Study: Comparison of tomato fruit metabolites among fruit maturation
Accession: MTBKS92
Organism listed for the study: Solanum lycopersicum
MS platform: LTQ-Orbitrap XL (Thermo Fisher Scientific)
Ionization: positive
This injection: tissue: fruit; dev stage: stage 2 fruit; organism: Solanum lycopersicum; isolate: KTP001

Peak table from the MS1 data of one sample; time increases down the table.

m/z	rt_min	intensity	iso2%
170.045	1.47	6.5e4	-
458.165	1.47	5.7e4	-
199.319	1.47	5.2e4	-
577.909	1.47	4.9e4	-
794.058	1.47	4.3e4	-
797.253	1.47	3.9e4	-
198.518	1.47	3.6e4	-
363.155	1.49	2.2e5	-
199.314	1.49	2.0e5	-
327.078	1.49	1.9e5	-
577.947	1.49	1.7e5	-
577.965	1.49	1.2e5	-
190.046	1.49	1.1e5	-
312.165	1.49	8.3e4	-
577.986	1.49	7.5e4	-
357.166	1.49	7.2e4	-
577.924	1.49	6.7e4	-
794.048	1.49	6.1e4	-
313.176	1.49	5.6e4	-
199.395	1.49	4.9e4	-
504.163	1.49	4.4e4	-
199.305	1.49	4.3e4	-
199.332	1.49	3.9e4	-
199.313	1.51	1.8e5	-
206.102	1.51	1.7e5	-
327.073	1.51	1.6e5	-
182.090	1.51	1.1e5	-
362.145	1.51	6.5e4	-
578.067	1.51	5.7e4	-
262.998	1.51	5.5e4	-
578.141	1.51	5.1e4	-
366.133	1.51	4.9e4	-
199.232	1.51	4.8e4	-
1488.989	1.51	4.5e4	-
307.186	1.53	1.1e5	-
578.111	1.53	8.4e4	-
198.516	1.53	5.6e4	-
165.060	1.53	4.4e4	-
294.118	1.55	2.0e5	-
276.108	1.55	1.0e5	-
